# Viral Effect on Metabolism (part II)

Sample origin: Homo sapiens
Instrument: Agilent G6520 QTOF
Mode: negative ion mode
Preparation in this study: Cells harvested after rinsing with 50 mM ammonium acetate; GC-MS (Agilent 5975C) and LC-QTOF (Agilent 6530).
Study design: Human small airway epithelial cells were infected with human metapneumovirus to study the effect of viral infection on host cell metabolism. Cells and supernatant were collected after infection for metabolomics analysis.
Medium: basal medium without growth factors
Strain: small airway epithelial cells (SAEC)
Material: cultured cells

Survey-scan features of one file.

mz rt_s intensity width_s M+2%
514.298 1055 1.5e3 38 -
196.996 1055 1.5e3 7 -
291.215 1055 1.1e3 66 -
490.289 1055 1.1e3 11 -
406.248 1055 1.1e3 16 -
205.053 1057 1.3e3 111 -
473.282 1058 3.2e3 257 -
583.350 1058 1.3e3 18 -
132.996 1058 1.3e3 16 -
156.948 1059 2.2e3 29 -
285.046 1060 3.7e3 25 -
174.059 1060 2.0e3 95 -
253.070 1060 1.7e3 55 -
196.994 1060 1.4e3 10 -
247.054 1061 3.5e3 69 -
419.267 1062 1.2e3 6 -
344.032 1062 1.1e3 15 -
275.017 1063 3.6e3 10 -
180.997 1063 1.1e3 15 -
292.888 1063 1.1e3 7 -
186.993 1064 1.3e3 7 -
445.285 1067 1.2e3 32 -
186.989 1067 1.1e3 11 -
444.069 1067 1.1e3 11 -
234.995 1068 2.3e3 10 -
301.013 1068 2.1e3 9 -
111.008 1068 2.0e3 11 -
171.139 1068 1.6e3 210 -
212.999 1068 1.3e3 10 -
490.302 1068 1.1e3 9 -
219.020 1069 2.6e3 10 -
365.230 1069 1.7e3 14 -
179.029 1069 1.6e3 12 -
204.034 1070 2.9e3 10 -
196.037 1070 2.1e3 12 -
134.036 1070 1.8e3 12 -
116.068 1070 1.6e3 10 -
199.043 1070 1.2e3 11 -
417.094 1070 1.1e3 8 -
198.955 1070 1.1e3 20 -
431.113 1071 1.2e3 10 -
126.057 1071 1.1e3 8 -
248.026 1072 2.2e3 5 -
780.028 1074 1.3e3 80 -
176.930 1074 1.2e3 17 -
620.017 1074 1.2e3 12 -
272.000 1075 2.2e3 7 -
274.052 1076 1.1e3 28 -
638.962 1078 3.2e3 11 -
622.989 1079 1.7e3 12 -
116.072 1080 1.5e3 108 -
300.003 1081 1.3e3 11 -
307.077 1081 1.2e3 36 -
253.072 1082 1.7e3 17 -
445.282 1082 1.1e3 8 -
423.274 1083 1.7e3 19 -
325.020 1083 1.4e3 50 -
461.288 1085 2.2e3 234 -
489.278 1086 2.3e3 80 -
984.000 1087 1.1e3 9 -
206.967 1088 1.6e3 11 -
222.939 1088 1.2e3 13 -
476.335 1089 3.4e3 398 -
129.020 1089 2.0e3 10 -
364.238 1089 2.0e3 335 -
463.284 1089 2.0e3 11 -
275.105 1089 1.4e3 70 -
487.280 1090 2.0e3 117 -
375.180 1090 1.5e3 60 -
435.286 1091 3.4e3 266 -
609.353 1091 1.8e3 136 -
375.177 1092 1.2e3 13 -
565.322 1093 1.2e3 63 -
499.276 1093 1.1e3 30 -
474.282 1094 1.3e3 41 -
517.274 1094 1.1e3 7 -
271.024 1095 1.6e3 15 -
419.268 1095 1.2e3 14 -
450.314 1096 2.2e3 54 -
418.251 1096 1.4e3 87 -
132.998 1096 1.4e3 60 -
490.296 1096 1.1e3 35 -
202.054 1097 1.8e3 153 -
233.925 1098 1.1e3 35 -
402.010 1099 3.4e3 10 -
196.994 1099 1.8e3 123 -
186.986 1101 1.4e3 31 -
325.019 1104 1.2e3 9 -
565.323 1104 1.2e3 10 -
271.027 1105 1.4e3 9 -
347.211 1106 1.4e3 136 -
176.930 1106 1.2e3 22 -
565.317 1107 1.2e3 25 -
274.054 1107 1.1e3 28 -
417.269 1108 1.3e3 105 -
475.299 1110 1.6e3 72 -
450.314 1111 2.3e3 114 -
391.250 1111 1.6e3 202 -
365.229 1112 1.9e3 15 -
297.202 1114 1.6e3 273 -
477.329 1114 1.5e3 62 -
271.022 1114 1.4e3 8 -
475.293 1114 1.2e3 7 -
359.201 1116 1.4e3 115 -
232.178 1118 1.2e3 51 -
312.986 1118 1.2e3 48 -
485.959 1121 1.5e3 12 -
503.999 1122 1.7e3 8 -
463.022 1122 1.6e3 10 -
499.284 1122 1.1e3 11 -
307.077 1122 1.1e3 41 -
186.982 1124 1.4e3 10 -
469.985 1124 1.4e3 14 -
440.039 1125 2.4e3 11 -
271.025 1125 1.4e3 25 -
209.071 1125 1.3e3 6 -
346.056 1126 1.6e3 12 -
445.288 1127 1.2e3 50 -
625.399 1127 1.1e3 35 -
247.054 1130 3.4e3 56 -
253.069 1130 1.6e3 68 -
304.170 1130 1.4e3 50 -
583.345 1131 1.5e3 94 -
609.348 1131 1.5e3 5 -
448.275 1131 1.4e3 7 -
419.272 1133 1.4e3 54 -
132.996 1133 1.4e3 20 -
514.298 1133 1.1e3 31 -
463.288 1134 2.1e3 72 -
192.069 1135 1.4e3 126 -
209.068 1136 1.8e3 18 -
61.989 1136 1.2e3 13 -
474.276 1136 1.1e3 6 -
156.947 1137 2.4e3 8 -
253.215 1137 1.1e3 30 -
271.083 1138 1.2e3 53 -
359.201 1138 1.2e3 29 -
474.285 1139 1.4e3 11 -
220.066 1140 1.2e3 35 -
301.234 1140 1.1e3 113 -
132.997 1142 1.5e3 50 -
310.901 1142 1.1e3 27 -
404.232 1143 1.1e3 51 -
253.072 1144 1.4e3 20 -
235.181 1144 1.3e3 225 -
197.034 1144 1.2e3 14 -
365.230 1145 1.9e3 32 -
255.022 1145 1.2e3 8 -
780.022 1146 1.1e3 15 -
339.032 1146 1.1e3 21 -
423.277 1147 2.1e3 124 -
271.022 1147 1.3e3 13 -
176.931 1148 1.5e3 42 -
234.924 1148 1.4e3 50 -
198.954 1148 1.1e3 20 -
415.277 1148 1.1e3 35 -
312.988 1150 1.1e3 23 -
409.279 1151 1.3e3 187 -
474.282 1151 1.1e3 55 -
414.254 1151 1.1e3 6 -
205.053 1152 1.3e3 36 -
304.167 1154 1.4e3 11 -
196.062 1154 1.4e3 11 -
254.015 1154 1.1e3 5 -
380.001 1155 3.0e3 10 -
238.034 1155 1.1e3 9 -
172.062 1156 2.2e3 11 -
364.025 1156 2.1e3 10 -
220.889 1156 1.3e3 14 -
414.252 1156 1.1e3 117 -
286.912 1156 1.1e3 19 -
395.974 1157 1.2e3 8 -
365.236 1158 1.5e3 18 -
284.039 1158 1.1e3 8 -
241.011 1160 2.5e3 18 -
197.039 1160 1.3e3 17 -
419.277 1160 1.1e3 11 -
398.956 1161 1.4e3 8 -
445.290 1161 1.2e3 6 -
341.000 1163 1.6e3 8 -
197.035 1163 1.1e3 17 -
255.026 1164 1.2e3 15 -
477.327 1164 1.1e3 7 -
133.000 1165 1.3e3 10 -
234.924 1165 1.2e3 11 -
591.336 1167 1.6e3 68 -
359.200 1167 1.1e3 76 -
475.297 1169 1.5e3 42 -
463.997 1171 1.4e3 12 -
403.555 1172 2.8e3 12 -
419.273 1172 1.3e3 57 -
808.116 1174 3.0e3 12 15
489.273 1174 1.8e3 8 -
463.285 1174 1.6e3 9 -
583.343 1174 1.6e3 68 -
609.352 1175 1.6e3 101 -
477.331 1175 1.4e3 26 -
270.883 1175 1.1e3 26 -
176.981 1176 1.2e3 127 -
318.262 1177 2.7e3 323 -
